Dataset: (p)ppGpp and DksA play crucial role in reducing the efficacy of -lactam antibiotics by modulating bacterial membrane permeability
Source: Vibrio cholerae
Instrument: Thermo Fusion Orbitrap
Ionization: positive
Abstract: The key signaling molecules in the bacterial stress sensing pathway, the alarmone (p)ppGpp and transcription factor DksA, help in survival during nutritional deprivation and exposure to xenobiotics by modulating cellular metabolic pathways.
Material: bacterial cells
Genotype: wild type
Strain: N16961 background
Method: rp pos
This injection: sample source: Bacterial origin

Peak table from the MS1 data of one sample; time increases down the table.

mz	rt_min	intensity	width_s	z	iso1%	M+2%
247.094	7.96	4.7e4	9	-	-	-
822.706	7.96	4.1e4	5	3	103	-
659.725	7.96	3.4e4	11	2	59	-
179.106	7.96	2.3e4	12	-	-	-
274.201	7.96	2.2e4	7	-	-	-
181.084	7.96	1.8e4	55	-	-	-
378.239	7.96	1.6e4	9	-	-	-
100.084	7.96	9.0e3	7	-	-	-
307.114	7.96	7.1e3	11	-	-	-
443.286	7.99	4.2e4	5	-	-	-
225.112	7.99	3.1e4	9	-	-	-
293.100	7.99	2.7e4	9	-	-	-
271.118	7.99	2.5e4	11	-	-	-
394.347	7.99	7.4e3	16	-	-	-
253.107	8.02	1.4e4	11	-	-	-
394.197	8.02	1.4e4	18	-	-	-
317.244	8.02	1.0e4	16	-	-	-
156.953	8.02	8.4e3	14	-	-	-
165.091	8.05	1.7e4	60	-	-	-
129.054	8.05	9.2e3	25	-	-	-
347.204	8.08	1.9e4	9	-	-	-
199.133	8.08	1.5e4	48	-	-	-
163.074	8.08	9.4e3	34	-	-	-
88.969	8.08	8.9e3	117	-	-	-
253.253	8.08	8.3e3	25	-	-	-
358.270	8.11	3.4e4	9	-	-	-
153.054	8.11	2.8e4	9	-	-	-
149.096	8.11	2.4e4	11	-	-	-
285.132	8.11	2.0e4	12	-	-	-
165.076	8.11	1.7e4	7	-	-	-
316.176	8.11	1.7e4	7	-	-	-
181.050	8.11	1.3e4	78	-	-	-
167.070	8.11	1.1e4	28	-	-	-
145.122	8.11	1.1e4	39	-	-	-
289.068	8.11	9.0e3	11	-	-	-
381.727	8.14	3.6e4	5	-	-	-
288.225	8.14	1.5e4	346	-	-	-
223.097	8.14	9.3e3	41	-	-	-
203.107	8.14	7.1e3	16	-	-	-
441.307	8.17	2.4e4	7	-	-	-
185.081	8.17	2.1e4	21	-	-	-
281.248	8.17	7.8e3	25	-	-	-
255.196	8.17	6.9e3	12	-	-	-
205.083	8.20	2.8e4	11	-	-	-
164.105	8.20	2.3e4	23	-	-	-
244.227	8.20	1.8e4	16	-	-	-
118.069	8.20	1.5e4	125	-	-	-
289.274	8.20	1.5e4	473	-	-	-
81.053	8.20	9.8e3	34	-	-	-
225.148	8.20	9.1e3	14	-	-	-
273.167	8.23	3.0e4	14	-	-	-
221.117	8.23	1.2e4	41	-	-	-
181.086	8.23	1.2e4	28	-	-	-
93.070	8.23	9.0e3	16	-	-	-
150.016	8.23	8.4e3	21	-	-	-
143.082	8.23	7.1e3	16	-	-	-
229.051	8.26	3.3e4	11	-	-	-
180.159	8.26	3.3e4	7	-	-	-
183.065	8.26	3.2e4	7	-	-	-
205.047	8.26	3.1e4	12	-	-	-
251.091	8.26	3.0e4	9	-	-	-
273.073	8.26	2.6e4	7	-	-	-
119.086	8.26	1.6e4	16	-	-	-
207.069	8.26	1.5e4	11	-	-	-
265.253	8.26	1.0e4	9	-	-	-
149.961	8.26	7.7e3	18	-	-	-
201.112	8.29	1.2e4	116	-	-	-
255.123	8.29	7.9e3	11	-	-	-
191.104	8.32	3.6e4	9	-	-	-
223.094	8.32	3.4e4	9	-	-	-
189.089	8.32	1.9e4	14	-	-	-
608.847	8.32	1.4e4	7	-	-	-
129.055	8.32	9.9e3	28	-	-	-
468.102	8.32	9.4e3	44	-	-	-
203.128	8.34	3.9e4	9	-	-	-
171.102	8.34	2.9e4	34	-	-	-
107.086	8.34	2.4e4	77	-	-	-
163.061	8.34	1.8e4	28	-	-	-
213.112	8.34	1.2e4	39	-	-	-
103.007	8.34	7.3e3	14	-	-	-
142.035	8.34	6.7e3	25	-	-	-
221.078	8.37	2.2e4	11	-	-	-
185.080	8.37	2.0e4	11	-	-	-
181.071	8.37	1.5e4	35	-	-	-
219.102	8.37	1.3e4	14	-	-	-
305.269	8.37	1.2e4	16	-	-	-
227.125	8.40	4.2e4	9	-	-	-
195.099	8.40	4.0e4	32	-	-	-
209.117	8.40	2.5e4	16	-	-	-
271.115	8.40	2.2e4	7	-	-	-
90.055	8.40	1.7e4	127	-	-	-
231.099	8.40	1.3e4	18	-	-	-
172.133	8.40	1.2e4	14	-	-	-
133.962	8.40	1.1e4	342	-	-	-
235.130	8.40	1.0e4	16	-	-	-
177.089	8.40	9.3e3	21	-	-	-
167.023	8.40	8.0e3	21	-	-	-
195.065	8.43	4.6e4	5	-	-	-
729.897	8.43	3.2e4	5	-	-	-
306.264	8.43	2.6e4	14	-	-	-
